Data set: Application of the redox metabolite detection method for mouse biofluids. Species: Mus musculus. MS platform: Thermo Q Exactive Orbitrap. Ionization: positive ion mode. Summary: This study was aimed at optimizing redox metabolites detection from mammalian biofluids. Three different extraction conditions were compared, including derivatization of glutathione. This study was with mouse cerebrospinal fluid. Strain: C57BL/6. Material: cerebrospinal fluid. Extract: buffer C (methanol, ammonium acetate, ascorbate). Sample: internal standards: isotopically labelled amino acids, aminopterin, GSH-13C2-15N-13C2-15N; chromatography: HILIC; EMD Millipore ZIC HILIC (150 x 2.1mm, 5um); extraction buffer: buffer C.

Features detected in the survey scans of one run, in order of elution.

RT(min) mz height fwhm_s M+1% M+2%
4.71 170.117 2.8e4 20 - -
4.71 196.126 2.8e4 107 - -
4.71 180.102 2.8e4 20 - -
4.71 405.299 2.2e4 8 - -
4.73 115.063 7.3e4 15 - -
4.73 600.467 3.7e4 11 - -
4.73 143.107 3.5e4 14 - -
4.73 535.264 3.1e4 14 - -
4.73 122.060 2.8e4 17 - -
4.73 226.097 2.8e4 17 - -
4.73 168.138 2.6e4 36 - -
4.73 212.164 2.6e4 11 - -
4.73 146.081 2.3e4 15 - -
4.76 242.222 6.7e4 56 - -
4.76 202.035 3.2e4 56 - -
4.78 136.048 1.1e5 20 - -
4.78 322.910 3.0e4 11 - -
4.78 139.075 2.4e4 18 - -
4.81 218.138 4.0e4 26 - -
4.81 146.118 3.5e4 20 - -
4.81 256.175 3.0e4 9 - -
4.81 167.147 3.0e4 187 - -
4.81 129.066 2.9e4 14 - -
4.81 124.039 2.9e4 15 - -
4.81 91.054 2.8e4 69 - -
4.81 821.740 2.5e4 24 - -
4.83 220.182 3.4e4 32 - -
4.83 80.049 2.5e4 24 - -
4.83 174.112 2.4e4 14 - -
4.86 74.099 6.3e4 11 - -
4.86 210.050 5.6e4 20 - -
4.86 305.171 2.3e4 29 - -
4.86 150.128 2.1e4 11 - -
4.86 74.079 1.9e4 11 - -
4.88 141.066 8.6e4 35 - -
4.88 149.060 4.8e4 44 - -
4.88 140.079 3.8e4 20 - -
4.88 103.054 3.4e4 18 - -
4.88 343.187 3.1e4 12 - -
4.88 362.210 2.8e4 36 - -
4.88 417.376 2.8e4 66 - -
4.88 118.065 2.8e4 32 - -
4.88 436.304 2.6e4 15 - -
4.88 377.325 2.1e4 12 - -
4.91 432.237 4.4e4 326 - -
4.91 127.087 2.7e4 26 - -
4.91 203.143 2.7e4 18 - -
4.91 142.086 2.5e4 9 - -
4.91 298.114 2.3e4 12 - -
4.91 220.177 2.2e4 29 - -
4.91 287.221 2.2e4 21 - -
4.93 181.053 4.5e4 17 - -
4.93 111.081 4.3e4 24 - -
4.93 201.087 4.3e4 38 - -
4.93 126.055 2.4e4 18 - -
4.93 238.180 2.3e4 21 - -
4.93 103.956 2.2e4 27 - -
4.96 261.242 7.9e4 405 - -
4.96 220.077 7.5e4 23 - -
4.96 279.180 2.7e4 83 - -
4.96 162.099 2.3e4 6 - -
4.96 193.122 1.9e4 11 - -
4.99 229.154 1.0e5 18 - -
4.99 252.188 2.3e4 8 - -
4.99 254.175 2.0e4 12 - -
5.01 685.615 2.7e4 24 - -
5.01 322.910 2.5e4 26 - -
5.01 173.201 2.4e4 15 - -
5.01 127.112 2.3e4 6 - -
5.04 185.117 2.9e4 41 - -
5.04 170.118 2.3e4 54 - -
5.06 74.098 5.5e4 24 - -
5.06 275.258 3.8e4 152 - -
5.06 154.086 2.9e4 20 - -
5.06 256.175 2.8e4 62 - -
5.06 283.140 2.5e4 12 - -
5.06 111.055 2.3e4 23 - -
5.09 301.139 4.4e4 20 - -
5.09 160.181 3.3e4 115 - -
5.09 122.096 2.6e4 18 - -
5.09 600.467 2.6e4 9 - -
5.09 182.165 2.3e4 11 - -
5.09 448.351 2.3e4 14 - -
5.09 200.201 2.2e4 12 - -
5.09 212.164 2.0e4 21 - -
5.09 139.098 2.0e4 11 - -
5.11 138.055 2.8e4 12 - -
5.11 574.494 2.1e4 11 - -
5.14 189.073 9.0e4 24 - -
5.14 144.065 3.8e4 77 - -
5.14 122.060 2.4e4 24 - -
5.14 277.179 2.2e4 14 - -
5.16 182.104 5.6e4 18 - -
5.16 174.112 2.3e4 8 - -
5.16 142.086 2.0e4 9 - -
5.19 352.123 3.3e4 41 - -
5.19 654.566 2.6e4 15 - -
5.19 535.264 2.5e4 30 - -
5.19 140.107 2.1e4 8 - -
5.19 738.659 1.8e4 11 - -
5.21 629.553 2.8e4 21 - -
5.21 436.303 2.7e4 14 - -
5.21 79.021 2.4e4 21 - -
5.21 165.113 2.3e4 11 - -
5.21 340.267 2.2e4 11 - -
5.21 229.086 2.1e4 18 - -
5.21 197.154 2.0e4 14 - -
5.24 109.101 2.6e4 53 - -
5.24 126.055 2.4e4 32 - -
5.24 461.272 2.3e4 27 - -
5.26 305.268 5.8e4 195 - -
5.26 177.055 3.1e4 249 - -
5.26 125.096 2.9e4 97 - -
5.26 234.918 2.8e4 35 - -
5.26 168.946 2.5e4 14 - -
5.26 185.092 2.3e4 21 - -
5.26 224.185 2.2e4 29 - -
5.29 143.154 7.9e4 56 - -
5.29 614.482 4.7e4 172 - -
5.29 334.338 3.7e4 65 - -
5.29 356.221 3.2e4 35 - -
5.29 416.214 2.8e4 21 - -
5.29 118.068 2.8e4 128 - -
5.29 183.102 2.7e4 36 - -
5.29 272.258 2.6e4 24 - -
5.29 445.334 2.4e4 6 - -
5.29 425.364 2.4e4 14 - -
5.29 180.102 2.2e4 27 - -
5.29 362.369 2.2e4 11 - -
5.29 344.227 2.1e4 14 - -
5.31 74.098 1.1e5 44 - -
5.31 228.098 5.1e4 18 - -
5.31 304.204 3.7e4 11 - -
5.31 665.465 3.4e4 57 - -
5.31 174.040 3.4e4 12 - -
5.31 759.220 2.9e4 68 - -
5.31 111.055 2.6e4 50 - -
5.31 80.049 2.4e4 72 - -
5.31 658.509 2.3e4 51 - -
5.31 235.154 2.3e4 15 - -
5.31 248.142 2.2e4 27 - -
5.31 129.066 2.1e4 12 - -
5.31 74.079 1.8e4 15 - -
5.34 173.092 8.0e4 20 - -
5.34 156.102 2.4e4 23 - -
5.34 167.081 2.3e4 17 - -
5.34 223.063 2.2e4 30 - -
5.34 445.119 2.2e4 26 - -
5.36 250.079 2.9e4 20 - -
5.41 123.080 2.0e4 18 - -
5.44 87.092 3.1e4 26 - -
5.44 249.206 1.7e4 6 - -
5.46 165.062 4.0e4 20 - -
5.46 126.066 2.3e4 30 - -
5.46 154.134 2.0e4 21 - -
5.49 537.355 3.4e4 9 - -
5.49 127.087 2.5e4 23 - -
5.49 280.162 2.2e4 9 - -
5.49 205.137 2.2e4 6 - -
5.49 425.214 2.2e4 14 - -
5.49 143.118 2.2e4 15 - -
5.49 294.264 2.0e4 20 - -
5.49 372.135 1.9e4 11 - -
5.49 571.460 1.8e4 17 - -
5.51 117.139 8.8e4 29 - -
5.51 444.308 6.1e4 18 - -
5.51 512.415 5.8e4 199 - -
5.51 121.072 4.1e4 14 - -
5.51 425.287 3.5e4 24 - -
5.51 184.206 3.2e4 26 - -
5.51 141.091 3.0e4 62 - -
5.51 277.237 3.0e4 68 - -
5.51 182.165 2.7e4 39 - -
5.51 314.146 2.6e4 12 - -
5.51 413.266 2.2e4 9 - -
5.51 101.107 2.1e4 24 - -
5.51 406.279 2.0e4 6 - -
5.51 760.218 1.8e4 23 - -
5.51 200.201 1.8e4 15 - -
5.54 460.269 1.0e5 103 32 -
5.54 416.373 1.0e5 320 - -
5.54 526.431 7.6e4 216 31 -
5.54 521.381 7.1e4 29 34 -
5.54 493.350 6.7e4 30 44 -
5.54 426.209 3.8e4 38 - -
5.54 322.258 3.6e4 39 - -
5.54 228.207 3.0e4 48 - -
5.54 127.123 2.7e4 14 - -
5.54 122.060 2.5e4 8 - -
5.54 101.096 2.0e4 14 - -
5.54 183.149 1.9e4 12 - -
5.56 217.068 5.1e4 20 - -
5.56 239.175 3.0e4 17 - -
5.56 316.188 2.7e4 15 - -
5.56 319.284 2.6e4 92 - -
5.56 540.446 2.4e4 9 - -
5.56 439.382 2.4e4 18 - -
5.56 183.138 2.3e4 9 - -
5.56 186.160 2.1e4 29 - -
5.56 203.143 1.9e4 30 - -
